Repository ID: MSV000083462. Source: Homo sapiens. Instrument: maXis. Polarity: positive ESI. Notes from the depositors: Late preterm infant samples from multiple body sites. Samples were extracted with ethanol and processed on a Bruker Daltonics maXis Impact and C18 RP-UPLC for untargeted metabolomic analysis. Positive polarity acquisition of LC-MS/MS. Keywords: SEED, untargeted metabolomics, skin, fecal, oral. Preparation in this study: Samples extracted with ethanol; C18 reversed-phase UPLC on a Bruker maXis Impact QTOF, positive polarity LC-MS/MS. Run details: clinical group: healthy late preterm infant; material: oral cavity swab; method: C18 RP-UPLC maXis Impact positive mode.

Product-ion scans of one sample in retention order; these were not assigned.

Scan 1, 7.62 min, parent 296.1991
m_z=296.1995; rel=100
m_z=277.1024; rel=30
m_z=274.1855; rel=8
m_z=251.0843; rel=58
m_z=233.0758; rel=30
m_z=225.0710; rel=12
m_z=207.0575; rel=55
m_z=205.0954; rel=35
m_z=189.0489; rel=17
m_z=183.0823; rel=29
m_z=181.0439; rel=23
m_z=163.0316; rel=28
m_z=161.0691; rel=37
m_z=148.0614; rel=7
m_z=145.0209; rel=18
m_z=139.0560; rel=11
m_z=137.0126; rel=5
m_z=126.0445; rel=7

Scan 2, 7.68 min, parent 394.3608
m_z=377.3366; rel=6
m_z=230.1570; rel=3
m_z=196.1300; rel=3
m_z=195.1265; rel=63
m_z=183.2144; rel=4
m_z=177.1163; rel=19
m_z=151.0997; rel=22
m_z=139.0553; rel=4
m_z=134.0928; rel=5
m_z=133.0886; rel=64
m_z=107.0734; rel=7
m_z=89.0622; rel=100
m_z=85.1036; rel=13
m_z=83.0886; rel=3
m_z=81.0728; rel=4
m_z=71.0885; rel=7

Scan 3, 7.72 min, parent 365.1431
m_z=365.1433; rel=100
m_z=337.1762; rel=5
m_z=319.1617; rel=18
m_z=301.1550; rel=10
m_z=299.1382; rel=12
m_z=297.1213; rel=8
m_z=269.0917; rel=5
m_z=243.1084; rel=12
m_z=189.0127; rel=8
m_z=180.9971; rel=6
m_z=174.9936; rel=6
m_z=151.0998; rel=15
m_z=116.9727; rel=5
m_z=85.1037; rel=6

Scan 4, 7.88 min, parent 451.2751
m_z=451.2758; rel=100
m_z=449.3068; rel=2
m_z=448.3144; rel=2
m_z=435.3322; rel=3
m_z=425.3572; rel=2
m_z=396.2150; rel=2
m_z=395.2084; rel=7
m_z=383.3388; rel=6
m_z=367.3101; rel=2
m_z=233.1596; rel=3
m_z=229.1650; rel=2
m_z=205.1650; rel=3
m_z=177.1157; rel=2
m_z=133.0893; rel=6
m_z=111.1193; rel=2
m_z=105.0355; rel=1
m_z=89.0633; rel=2

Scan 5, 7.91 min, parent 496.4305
m_z=494.3422; rel=20
m_z=493.3413; rel=39
m_z=480.4060; rel=6
m_z=479.3997; rel=21
m_z=284.1846; rel=7
m_z=283.1785; rel=43
m_z=239.1508; rel=9
m_z=197.2288; rel=8
m_z=195.1249; rel=6
m_z=177.1157; rel=42
m_z=154.0903; rel=8
m_z=133.0889; rel=100
m_z=127.1524; rel=7
m_z=99.1194; rel=6
m_z=89.0621; rel=84
m_z=85.1039; rel=12
m_z=72.0912; rel=6
m_z=71.0895; rel=7

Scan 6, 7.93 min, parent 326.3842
m_z=326.3843; rel=100
m_z=187.2280; rel=3
m_z=186.2254; rel=20
m_z=184.2101; rel=3
m_z=81.0729; rel=1

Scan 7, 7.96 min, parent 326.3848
m_z=326.3848; rel=100
m_z=187.2301; rel=2
m_z=186.2244; rel=26
m_z=184.2067; rel=3

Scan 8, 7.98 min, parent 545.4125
m_z=545.4125; rel=100
m_z=543.3724; rel=1
m_z=543.3338; rel=1
m_z=542.3698; rel=1
m_z=505.3321; rel=1
m_z=447.2993; rel=1
m_z=389.2560; rel=1
m_z=383.3014; rel=1
m_z=359.2139; rel=1
m_z=337.1085; rel=2
m_z=333.2853; rel=1
m_z=331.2154; rel=1
m_z=233.0845; rel=1
m_z=209.1201; rel=1
m_z=121.0670; rel=1
m_z=117.0935; rel=1

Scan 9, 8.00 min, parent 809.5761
m_z=809.5749; rel=100
m_z=807.5076; rel=6
m_z=806.5368; rel=5
m_z=497.2805; rel=4
m_z=495.2699; rel=9
m_z=493.3400; rel=4
m_z=465.3577; rel=3
m_z=449.3061; rel=6
m_z=411.3687; rel=7
m_z=337.1107; rel=13
m_z=184.0756; rel=7
m_z=89.0623; rel=5

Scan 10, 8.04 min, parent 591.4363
m_z=589.4395; rel=26
m_z=589.3888; rel=5
m_z=429.3771; rel=3
m_z=413.3753; rel=6
m_z=412.3730; rel=34
m_z=411.3694; rel=100
m_z=289.2553; rel=3

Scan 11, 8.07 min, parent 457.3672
m_z=457.3605; rel=31
m_z=455.3605; rel=100
m_z=440.3655; rel=5
m_z=439.3646; rel=10
m_z=438.3526; rel=5
m_z=437.3496; rel=15
m_z=422.3560; rel=9
m_z=421.3543; rel=28
m_z=403.3419; rel=3
m_z=215.1458; rel=4
m_z=193.1622; rel=4
m_z=187.1515; rel=4
m_z=175.1514; rel=5

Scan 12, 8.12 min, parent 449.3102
m_z=449.3103; rel=100
m_z=447.3523; rel=1
m_z=447.2940; rel=3
m_z=417.3452; rel=2
m_z=405.3168; rel=1
m_z=389.3577; rel=1
m_z=362.2671; rel=3
m_z=321.2463; rel=2
m_z=171.1372; rel=3
m_z=133.0893; rel=2
m_z=107.0889; rel=1
m_z=95.0878; rel=1
m_z=89.0631; rel=2

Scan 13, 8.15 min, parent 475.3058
m_z=473.3324; rel=3
m_z=472.3582; rel=4
m_z=420.2397; rel=3
m_z=419.2428; rel=11
m_z=364.1817; rel=23
m_z=363.1789; rel=100
m_z=308.1178; rel=20
m_z=307.1145; rel=92
m_z=252.0551; rel=12
m_z=251.0513; rel=76
m_z=147.1201; rel=4

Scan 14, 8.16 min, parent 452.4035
m_z=450.3181; rel=23
m_z=449.3040; rel=40
m_z=418.3482; rel=33
m_z=417.3468; rel=92
m_z=389.3614; rel=20
m_z=239.1540; rel=26
m_z=189.1637; rel=17
m_z=177.1129; rel=20
m_z=159.1204; rel=18
m_z=149.1371; rel=28
m_z=135.1215; rel=29
m_z=133.0881; rel=100
m_z=131.0872; rel=19
m_z=93.0711; rel=21
m_z=89.0633; rel=47
m_z=85.1048; rel=37

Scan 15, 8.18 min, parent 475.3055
m_z=472.3519; rel=4
m_z=443.3607; rel=5
m_z=419.2413; rel=12
m_z=365.1854; rel=3
m_z=364.1812; rel=21
m_z=363.1788; rel=99
m_z=308.1187; rel=23
m_z=307.1146; rel=100
m_z=252.0548; rel=17
m_z=251.0510; rel=88
m_z=147.1224; rel=3

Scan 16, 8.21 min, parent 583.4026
m_z=583.4039; rel=100
m_z=581.4068; rel=3
m_z=580.3980; rel=4
m_z=563.3828; rel=2
m_z=558.0324; rel=2
m_z=505.3417; rel=2
m_z=447.3001; rel=2
m_z=389.2557; rel=4
m_z=323.0890; rel=3
m_z=317.1789; rel=2
m_z=313.1988; rel=2
m_z=267.1624; rel=3
m_z=259.0663; rel=2
m_z=255.1646; rel=2
m_z=175.1374; rel=3
m_z=133.0867; rel=2
m_z=117.0936; rel=5

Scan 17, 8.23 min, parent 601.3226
m_z=601.3220; rel=100
m_z=599.4193; rel=3
m_z=546.2573; rel=4
m_z=545.2588; rel=16
m_z=528.2510; rel=4
m_z=527.2476; rel=12
m_z=501.2658; rel=5
m_z=500.2529; rel=3
m_z=499.2518; rel=7
m_z=472.1839; rel=2
m_z=471.1822; rel=9
m_z=443.1860; rel=3
m_z=365.1416; rel=3
m_z=316.1054; rel=6
m_z=315.1013; rel=34
m_z=259.0387; rel=11
m_z=179.0725; rel=10
m_z=177.0304; rel=3

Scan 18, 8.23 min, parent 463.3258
m_z=463.3250; rel=100
m_z=461.3322; rel=24
m_z=460.3226; rel=4
m_z=425.3439; rel=3
m_z=199.0240; rel=5
m_z=95.0885; rel=4

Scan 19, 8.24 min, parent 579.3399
m_z=449.2011; rel=7
m_z=393.1387; rel=6
m_z=375.1274; rel=5
m_z=337.0735; rel=4
m_z=319.0628; rel=15
m_z=293.1199; rel=3
m_z=281.0087; rel=4
m_z=264.0025; rel=8
m_z=262.9991; rel=100
m_z=244.9881; rel=17
m_z=237.0559; rel=10
m_z=235.0038; rel=31
m_z=219.0086; rel=8
m_z=216.9928; rel=6
m_z=199.0027; rel=9
m_z=180.9926; rel=43
m_z=162.9821; rel=9
m_z=152.9969; rel=5

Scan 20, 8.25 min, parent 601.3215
m_z=601.3218; rel=100
m_z=546.2609; rel=4
m_z=545.2578; rel=16
m_z=528.2504; rel=4
m_z=527.2466; rel=17
m_z=501.2659; rel=5
m_z=500.2538; rel=3
m_z=499.2514; rel=13
m_z=472.1876; rel=2
m_z=471.1830; rel=10
m_z=445.2026; rel=2
m_z=443.1867; rel=4
m_z=427.1932; rel=2
m_z=316.1061; rel=5
m_z=315.1022; rel=42
m_z=259.0379; rel=17
m_z=179.0706; rel=14
m_z=177.0319; rel=3

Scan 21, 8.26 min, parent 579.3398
m_z=449.2007; rel=6
m_z=393.1382; rel=4
m_z=375.1255; rel=5
m_z=337.0729; rel=3
m_z=319.0630; rel=14
m_z=291.0675; rel=4
m_z=281.0110; rel=4
m_z=264.0012; rel=9
m_z=262.9993; rel=100
m_z=244.9884; rel=21
m_z=237.0560; rel=9
m_z=235.0041; rel=37
m_z=219.0085; rel=9
m_z=216.9935; rel=7
m_z=199.0029; rel=10
m_z=180.9926; rel=49
m_z=162.9818; rel=8
m_z=152.9970; rel=7

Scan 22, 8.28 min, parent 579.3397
m_z=449.2009; rel=6
m_z=393.1377; rel=5
m_z=375.1263; rel=4
m_z=319.0625; rel=13
m_z=291.0677; rel=4
m_z=281.0099; rel=4
m_z=264.0019; rel=8
m_z=262.9991; rel=100
m_z=244.9882; rel=19
m_z=237.0557; rel=9
m_z=235.0036; rel=38
m_z=219.0088; rel=8
m_z=216.9929; rel=8
m_z=199.0035; rel=9
m_z=191.0139; rel=3
m_z=180.9925; rel=49
m_z=162.9815; rel=8
m_z=152.9973; rel=7

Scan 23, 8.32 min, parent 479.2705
m_z=479.2694; rel=100
m_z=477.3375; rel=12
m_z=476.3399; rel=13
m_z=424.2088; rel=6
m_z=423.2083; rel=37
m_z=367.1454; rel=11
m_z=364.1758; rel=6
m_z=349.1314; rel=5
m_z=308.1216; rel=6
m_z=252.0530; rel=8
m_z=251.0466; rel=8

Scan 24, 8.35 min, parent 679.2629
m_z=677.4747; rel=12
m_z=676.4800; rel=24
m_z=675.4796; rel=11
m_z=367.1514; rel=4
m_z=366.1443; rel=22
m_z=365.1419; rel=100
m_z=365.0671; rel=3
m_z=338.1141; rel=11
m_z=337.1097; rel=50

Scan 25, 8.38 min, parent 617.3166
m_z=617.3173; rel=100
m_z=615.4408; rel=10
m_z=614.4365; rel=9
m_z=561.2524; rel=15
m_z=558.0276; rel=25
m_z=543.2446; rel=10
m_z=540.0140; rel=78
m_z=477.9955; rel=26
m_z=475.9996; rel=16
m_z=455.9932; rel=12
m_z=413.9823; rel=9
m_z=393.9794; rel=15
m_z=389.1761; rel=11
m_z=331.0970; rel=9
m_z=315.1017; rel=37
m_z=269.1402; rel=29
m_z=259.0391; rel=19
m_z=179.0718; rel=13

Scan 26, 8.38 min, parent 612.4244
m_z=612.4249; rel=100
m_z=610.3615; rel=2
m_z=609.4288; rel=4
m_z=609.3535; rel=2
m_z=561.2517; rel=2
m_z=447.2962; rel=2
m_z=389.2621; rel=2
m_z=389.1750; rel=2
m_z=331.0969; rel=2
m_z=317.1798; rel=4
m_z=315.1061; rel=2
m_z=283.2682; rel=10
m_z=269.1387; rel=3
m_z=259.0389; rel=3
m_z=209.0585; rel=2
m_z=180.9944; rel=5
m_z=175.1363; rel=2
m_z=117.0934; rel=4

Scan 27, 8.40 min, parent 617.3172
m_z=617.3154; rel=100
m_z=615.4376; rel=13
m_z=613.9296; rel=9
m_z=558.0230; rel=23
m_z=543.2399; rel=10
m_z=540.0151; rel=70
m_z=477.9950; rel=25
m_z=475.9991; rel=14
m_z=455.9944; rel=15
m_z=415.9775; rel=9
m_z=413.9829; rel=10
m_z=393.9762; rel=17
m_z=389.1761; rel=14
m_z=331.9567; rel=9
m_z=315.1024; rel=36
m_z=269.1406; rel=23
m_z=259.0394; rel=17
m_z=179.0704; rel=14

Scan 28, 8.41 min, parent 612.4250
m_z=612.4246; rel=100
m_z=610.4249; rel=2
m_z=609.4101; rel=3
m_z=609.3397; rel=2
m_z=563.3922; rel=2
m_z=505.3348; rel=2
m_z=447.3005; rel=2
m_z=389.2567; rel=2
m_z=389.1773; rel=2
m_z=317.1780; rel=2
m_z=315.1025; rel=5
m_z=283.2698; rel=3
m_z=269.1376; rel=2
m_z=259.0417; rel=2
m_z=180.9935; rel=3
m_z=175.1350; rel=3
m_z=117.0938; rel=5
m_z=99.0102; rel=2

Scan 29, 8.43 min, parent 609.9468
m_z=608.4276; rel=27
m_z=607.4251; rel=86
m_z=606.4304; rel=25
m_z=563.3850; rel=25
m_z=505.3432; rel=34
m_z=447.3041; rel=42
m_z=389.2576; rel=58
m_z=337.1141; rel=39
m_z=331.2206; rel=60
m_z=313.2043; rel=38
m_z=233.1773; rel=44
m_z=215.1313; rel=47
m_z=199.0020; rel=41
m_z=180.9931; rel=82
m_z=175.1355; rel=68
m_z=155.0761; rel=24
m_z=117.0925; rel=100
m_z=99.0092; rel=32

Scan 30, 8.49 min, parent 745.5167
m_z=745.5190; rel=100
m_z=743.4925; rel=7
m_z=742.5554; rel=4
m_z=742.5016; rel=4
m_z=605.5657; rel=4
m_z=431.3004; rel=4
m_z=337.1109; rel=6
m_z=310.2903; rel=4
m_z=185.0770; rel=5
m_z=184.0776; rel=24

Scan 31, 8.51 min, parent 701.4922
m_z=701.4926; rel=100
m_z=699.4837; rel=5
m_z=698.4628; rel=2
m_z=365.1409; rel=2
m_z=310.2850; rel=4
m_z=233.0808; rel=2
m_z=184.0759; rel=8
m_z=177.1117; rel=3
m_z=133.0890; rel=2

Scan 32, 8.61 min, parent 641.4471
m_z=641.4462; rel=100
m_z=639.4200; rel=2
m_z=638.9336; rel=2
m_z=638.4328; rel=2
m_z=564.3922; rel=1
m_z=563.3821; rel=1
m_z=505.3466; rel=2
m_z=447.2993; rel=2
m_z=389.2606; rel=2
m_z=365.3466; rel=1
m_z=337.1121; rel=5
m_z=325.2052; rel=5
m_z=313.2035; rel=2
m_z=305.1599; rel=3
m_z=297.2838; rel=2
m_z=233.1776; rel=2
m_z=175.1339; rel=3
m_z=117.0917; rel=3

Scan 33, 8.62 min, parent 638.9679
m_z=637.4227; rel=41
m_z=637.3616; rel=27
m_z=635.4529; rel=32
m_z=635.4274; rel=27
m_z=621.4230; rel=29
m_z=563.3834; rel=29
m_z=505.3459; rel=62
m_z=447.2966; rel=37
m_z=389.2548; rel=66
m_z=337.1081; rel=76
m_z=331.2175; rel=23
m_z=325.2021; rel=79
m_z=305.1624; rel=22
m_z=283.2647; rel=23
m_z=233.1767; rel=49
m_z=175.1356; rel=71
m_z=157.1067; rel=32
m_z=117.0915; rel=100

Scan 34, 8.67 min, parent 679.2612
m_z=677.4677; rel=6
m_z=676.4589; rel=4
m_z=367.1480; rel=4
m_z=366.1459; rel=21
m_z=365.1405; rel=100
m_z=338.1153; rel=9
m_z=337.1086; rel=46

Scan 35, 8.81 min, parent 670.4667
m_z=670.4669; rel=100
m_z=668.5298; rel=2
m_z=667.5212; rel=5
m_z=667.4581; rel=2
m_z=563.3791; rel=2
m_z=505.3322; rel=2
m_z=447.2966; rel=4
m_z=389.2578; rel=2
m_z=365.1411; rel=3
m_z=331.2110; rel=2
m_z=325.2018; rel=1
m_z=313.2007; rel=1
m_z=233.1756; rel=2
m_z=186.1275; rel=2
m_z=175.1330; rel=3
m_z=157.1047; rel=1
m_z=117.0927; rel=4
m_z=81.0329; rel=1

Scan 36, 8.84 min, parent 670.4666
m_z=670.4667; rel=100
m_z=668.5144; rel=2
m_z=668.4367; rel=1
m_z=667.5229; rel=2
m_z=667.4570; rel=1
m_z=621.4286; rel=2
m_z=563.3895; rel=2
m_z=505.3420; rel=2
m_z=447.2998; rel=4
m_z=407.2029; rel=1
m_z=389.2553; rel=3
m_z=365.1428; rel=1
m_z=331.2114; rel=1
m_z=313.2034; rel=2
m_z=233.1773; rel=1
m_z=175.1355; rel=2
m_z=157.1055; rel=2
m_z=117.0942; rel=5

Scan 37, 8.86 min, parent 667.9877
m_z=665.5004; rel=68
m_z=622.4333; rel=29
m_z=621.4253; rel=70
m_z=563.3862; rel=55
m_z=505.3411; rel=72
m_z=487.3369; rel=23
m_z=447.2965; rel=80
m_z=407.2113; rel=30
m_z=389.2571; rel=90
m_z=371.2447; rel=25
m_z=325.2031; rel=25
m_z=233.1780; rel=78
m_z=186.1252; rel=50
m_z=175.1345; rel=71
m_z=157.1241; rel=22
m_z=157.1045; rel=43
m_z=117.0934; rel=100
m_z=115.0775; rel=38

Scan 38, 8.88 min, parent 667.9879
m_z=665.5040; rel=83
m_z=621.4378; rel=34
m_z=563.3818; rel=31
m_z=505.3405; rel=63
m_z=448.3029; rel=22
m_z=447.2991; rel=95
m_z=389.2552; rel=57
m_z=371.2477; rel=27
m_z=365.1414; rel=43
m_z=331.2078; rel=28
m_z=278.9920; rel=27
m_z=233.1750; rel=35
m_z=186.1259; rel=49
m_z=175.1347; rel=88
m_z=157.1208; rel=30
m_z=157.1069; rel=33
m_z=117.0925; rel=100
m_z=115.0777; rel=38

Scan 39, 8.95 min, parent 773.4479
m_z=771.5568; rel=10
m_z=771.4740; rel=4
m_z=770.5807; rel=5
m_z=770.5137; rel=6
m_z=770.4658; rel=4
m_z=461.3363; rel=4
m_z=460.3342; rel=33
m_z=459.3292; rel=100
m_z=338.1130; rel=6
m_z=337.1083; rel=54
m_z=185.0823; rel=6
m_z=184.0762; rel=55
m_z=133.0885; rel=4

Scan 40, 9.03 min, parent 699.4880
m_z=699.4872; rel=100
m_z=697.4562; rel=1
m_z=680.4713; rel=1
m_z=679.4750; rel=1
m_z=621.4239; rel=2
m_z=563.3801; rel=2
m_z=505.3350; rel=2
m_z=447.3000; rel=4
m_z=389.2553; rel=3
m_z=371.2477; rel=1
m_z=331.2121; rel=2
m_z=233.1761; rel=2
m_z=186.1267; rel=3
m_z=184.0757; rel=5
m_z=175.1343; rel=4
m_z=157.1063; rel=2
m_z=117.0913; rel=4
m_z=99.0802; rel=2

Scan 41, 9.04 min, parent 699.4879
m_z=699.4866; rel=100
m_z=697.4801; rel=2
m_z=679.4729; rel=2
m_z=621.4268; rel=2
m_z=563.3840; rel=3
m_z=505.3379; rel=3
m_z=448.3083; rel=1
m_z=447.2983; rel=5
m_z=389.2578; rel=4
m_z=331.2121; rel=1
m_z=313.1998; rel=1
m_z=233.1761; rel=2
m_z=186.1244; rel=2
m_z=184.0758; rel=5
m_z=175.1343; rel=4
m_z=157.1254; rel=2
m_z=157.1049; rel=1
m_z=117.0922; rel=5

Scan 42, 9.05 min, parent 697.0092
m_z=695.4777; rel=28
m_z=694.4654; rel=56
m_z=693.4634; rel=73
m_z=679.4683; rel=43
m_z=621.4221; rel=40
m_z=563.3854; rel=56
m_z=506.3410; rel=27
m_z=505.3464; rel=46
m_z=448.3034; rel=22
m_z=447.2986; rel=66
m_z=389.2540; rel=62
m_z=331.2158; rel=24
m_z=233.1779; rel=46
m_z=175.1353; rel=65
m_z=157.1225; rel=27
m_z=157.1067; rel=36
m_z=117.0924; rel=100
m_z=115.0764; rel=27

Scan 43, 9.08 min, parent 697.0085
m_z=693.4723; rel=36
m_z=679.4670; rel=38
m_z=621.4299; rel=48
m_z=564.3901; rel=26
m_z=563.3826; rel=57
m_z=505.3416; rel=66
m_z=448.3025; rel=33
m_z=447.2969; rel=73
m_z=389.2540; rel=72
m_z=331.2123; rel=28
m_z=313.2007; rel=30
m_z=233.1754; rel=26
m_z=186.1262; rel=41
m_z=175.1350; rel=68
m_z=157.1221; rel=38
m_z=157.1055; rel=35
m_z=117.0928; rel=100
m_z=115.0775; rel=45

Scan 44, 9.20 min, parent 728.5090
m_z=728.5089; rel=100
m_z=726.8438; rel=3
m_z=726.5126; rel=5
m_z=726.1761; rel=10
m_z=725.8433; rel=10
m_z=725.5074; rel=12
m_z=724.9789; rel=5
m_z=621.4221; rel=3
m_z=563.3755; rel=3
m_z=505.3463; rel=3
m_z=447.2981; rel=4
m_z=389.2597; rel=4
m_z=331.2159; rel=3
m_z=233.1774; rel=3
m_z=186.1259; rel=3
m_z=184.0751; rel=6
m_z=175.1345; rel=4
m_z=117.0922; rel=5

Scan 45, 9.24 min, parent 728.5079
m_z=728.5094; rel=100
m_z=726.5109; rel=2
m_z=726.1787; rel=4
m_z=725.8367; rel=4
m_z=725.5062; rel=5
m_z=679.4714; rel=2
m_z=621.4249; rel=3
m_z=563.3793; rel=3
m_z=505.3436; rel=4
m_z=447.2975; rel=5
m_z=389.2545; rel=3
m_z=331.2120; rel=2
m_z=233.1775; rel=2
m_z=186.1264; rel=3
m_z=184.0753; rel=2
m_z=175.1349; rel=4
m_z=157.1059; rel=2
m_z=117.0922; rel=4

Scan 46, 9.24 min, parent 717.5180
m_z=715.5401; rel=22
m_z=679.4699; rel=48
m_z=621.4254; rel=41
m_z=563.3834; rel=52
m_z=505.3405; rel=55
m_z=447.2987; rel=78
m_z=389.2542; rel=71
m_z=331.2120; rel=32
m_z=313.2025; rel=26
m_z=291.2196; rel=22
m_z=233.1762; rel=46
m_z=184.0739; rel=22
m_z=175.1345; rel=75
m_z=157.1236; rel=34
m_z=157.1069; rel=32
m_z=117.0930; rel=100
m_z=115.0770; rel=28
m_z=99.0819; rel=21

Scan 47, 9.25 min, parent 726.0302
m_z=724.4775; rel=34
m_z=724.4062; rel=36
m_z=723.3990; rel=69
m_z=679.4686; rel=38
m_z=621.4301; rel=44
m_z=563.3835; rel=77
m_z=506.3471; rel=29
m_z=505.3391; rel=84
m_z=447.2963; rel=84
m_z=389.2560; rel=78
m_z=331.2107; rel=34
m_z=313.2001; rel=35
m_z=233.1774; rel=44
m_z=186.1258; rel=37
m_z=175.1345; rel=72
m_z=157.1247; rel=30
m_z=157.1047; rel=42
m_z=117.0930; rel=100

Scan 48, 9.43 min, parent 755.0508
m_z=737.5037; rel=30
m_z=679.4676; rel=62
m_z=621.4286; rel=51
m_z=563.3865; rel=56
m_z=505.3376; rel=70
m_z=447.2977; rel=70
m_z=389.2550; rel=69
m_z=331.2086; rel=27
m_z=313.2020; rel=25
m_z=233.1770; rel=54
m_z=186.1263; rel=60
m_z=184.0751; rel=77
m_z=175.1350; rel=68
m_z=157.1227; rel=35
m_z=157.1064; rel=38
m_z=117.0917; rel=100
m_z=115.0767; rel=35
m_z=99.0823; rel=24

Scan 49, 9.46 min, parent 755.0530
m_z=737.5126; rel=44
m_z=680.4671; rel=32
m_z=679.4658; rel=60
m_z=622.4307; rel=30
m_z=621.4253; rel=79
m_z=563.3844; rel=66
m_z=505.3375; rel=84
m_z=448.3012; rel=29
m_z=447.2982; rel=97
m_z=389.2555; rel=91
m_z=331.2137; rel=34
m_z=233.1766; rel=46
m_z=186.1252; rel=64
m_z=184.0761; rel=83
m_z=175.1343; rel=91
m_z=157.1228; rel=45
m_z=157.1067; rel=58
m_z=117.0922; rel=100

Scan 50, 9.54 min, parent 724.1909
m_z=721.4937; rel=64
m_z=720.9893; rel=100
m_z=720.4914; rel=55
m_z=679.4681; rel=53
m_z=621.4294; rel=41
m_z=563.3798; rel=45
m_z=525.3582; rel=53
m_z=505.3371; rel=41
m_z=496.3354; rel=40
m_z=467.3126; rel=56
m_z=447.2962; rel=76
m_z=438.2910; rel=51
m_z=409.2745; rel=53
m_z=389.2537; rel=43
m_z=380.2469; rel=45
m_z=273.1851; rel=41
m_z=175.1356; rel=38
m_z=117.0939; rel=54

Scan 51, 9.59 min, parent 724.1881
m_z=722.5073; rel=51
m_z=720.9866; rel=37
m_z=679.4685; rel=54
m_z=621.4227; rel=48
m_z=563.3823; rel=42
m_z=554.3710; rel=44
m_z=525.8635; rel=47
m_z=496.3390; rel=39
m_z=467.8201; rel=35
m_z=447.2993; rel=76
m_z=438.2929; rel=60
m_z=389.2523; rel=75
m_z=380.2504; rel=55
m_z=313.1998; rel=36
m_z=186.1268; rel=46
m_z=175.1355; rel=58
m_z=117.0922; rel=100
m_z=87.0466; rel=41

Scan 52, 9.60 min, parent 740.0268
m_z=738.5145; rel=34
m_z=737.5656; rel=56
m_z=737.5226; rel=58
m_z=621.4141; rel=47
m_z=603.5485; rel=24
m_z=563.3819; rel=34
m_z=505.3347; rel=32
m_z=475.2830; rel=26
m_z=447.2988; rel=27
m_z=389.2444; rel=30
m_z=341.1945; rel=26
m_z=337.1071; rel=32
m_z=200.1223; rel=46
m_z=184.0741; rel=100
m_z=175.1368; rel=50
m_z=117.0898; rel=39
m_z=87.0452; rel=75
m_z=81.0317; rel=25

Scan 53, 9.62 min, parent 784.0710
m_z=737.5140; rel=10
m_z=679.4686; rel=18
m_z=621.4269; rel=15
m_z=564.3854; rel=6
m_z=563.3834; rel=26
m_z=505.3387; rel=23
m_z=447.2970; rel=22
m_z=390.2599; rel=7
m_z=389.2534; rel=16
m_z=313.2005; rel=7
m_z=244.1675; rel=8
m_z=233.1754; rel=11
m_z=215.1484; rel=6
m_z=186.1263; rel=16
m_z=184.0749; rel=100
m_z=175.1338; rel=20
m_z=157.1053; rel=8
m_z=117.0927; rel=27

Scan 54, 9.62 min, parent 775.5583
m_z=737.5073; rel=32
m_z=679.4703; rel=41
m_z=621.4279; rel=49
m_z=563.3804; rel=54
m_z=505.3393; rel=48
m_z=448.3028; rel=18
m_z=447.2971; rel=65
m_z=389.2550; rel=58
m_z=331.2115; rel=23
m_z=313.2035; rel=19
m_z=233.1768; rel=41
m_z=186.1258; rel=24
m_z=184.0740; rel=45
m_z=175.1340; rel=73
m_z=157.1061; rel=26
m_z=117.0916; rel=100
m_z=115.0767; rel=22
m_z=108.0871; rel=22

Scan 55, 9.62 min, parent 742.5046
m_z=742.5054; rel=100
m_z=740.5793; rel=12
m_z=739.5807; rel=12
m_z=739.5295; rel=3
m_z=725.5190; rel=3
m_z=679.4644; rel=4
m_z=621.4186; rel=3
m_z=605.5667; rel=3
m_z=604.5451; rel=3
m_z=603.5381; rel=9
m_z=560.5103; rel=4
m_z=505.3476; rel=3
m_z=447.3000; rel=4
m_z=260.2397; rel=8
m_z=203.1302; rel=3
m_z=184.0747; rel=24
m_z=175.1323; rel=4
m_z=87.0455; rel=4

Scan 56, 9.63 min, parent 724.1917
m_z=679.4651; rel=69
m_z=563.3826; rel=100
m_z=554.3756; rel=54
m_z=525.3598; rel=46
m_z=505.3311; rel=56
m_z=496.3335; rel=64
m_z=467.8169; rel=74
m_z=467.3174; rel=94
m_z=447.2940; rel=64
m_z=438.7969; rel=70
m_z=438.2944; rel=59
m_z=409.2708; rel=92
m_z=389.2527; rel=78
m_z=380.2503; rel=86
m_z=351.2314; rel=61
m_z=233.1786; rel=49
m_z=215.1471; rel=46
m_z=175.1366; rel=70

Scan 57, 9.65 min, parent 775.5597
m_z=737.5095; rel=36
m_z=679.4665; rel=44
m_z=621.4265; rel=39
m_z=563.3813; rel=53
m_z=505.3387; rel=58
m_z=447.2962; rel=73
m_z=389.2541; rel=59
m_z=331.2112; rel=23
m_z=313.2011; rel=18
m_z=233.1768; rel=44
m_z=186.1245; rel=23
m_z=184.0746; rel=25
m_z=175.1346; rel=78
m_z=157.1229; rel=42
m_z=157.1075; rel=29
m_z=117.0923; rel=100
m_z=115.0766; rel=26
m_z=99.0816; rel=25

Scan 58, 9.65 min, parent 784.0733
m_z=737.5065; rel=29
m_z=679.4655; rel=34
m_z=621.4212; rel=42
m_z=563.3817; rel=52
m_z=505.3404; rel=50
m_z=448.3017; rel=19
m_z=447.2962; rel=46
m_z=389.2530; rel=51
m_z=331.2112; rel=20
m_z=233.1773; rel=28
m_z=215.1461; rel=16
m_z=186.1256; rel=32
m_z=184.0747; rel=100
m_z=175.1342; rel=47
m_z=157.1223; rel=24
m_z=157.1047; rel=20
m_z=117.0924; rel=60
m_z=115.0762; rel=15

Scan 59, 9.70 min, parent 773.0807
m_z=771.5300; rel=52
m_z=737.5090; rel=41
m_z=679.4659; rel=57
m_z=621.4262; rel=59
m_z=563.3837; rel=60
m_z=505.3398; rel=94
m_z=503.3221; rel=34
m_z=447.2983; rel=96
m_z=389.2547; rel=82
m_z=331.2120; rel=40
m_z=233.1753; rel=63
m_z=186.1252; rel=33
m_z=184.0744; rel=51
m_z=175.1337; rel=92
m_z=157.1235; rel=37
m_z=157.1060; rel=36
m_z=117.0924; rel=100
m_z=115.0761; rel=66

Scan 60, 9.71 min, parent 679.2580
m_z=677.4874; rel=3
m_z=367.1419; rel=4
m_z=366.1425; rel=18
m_z=365.1392; rel=100
m_z=338.1105; rel=10
m_z=337.1081; rel=40
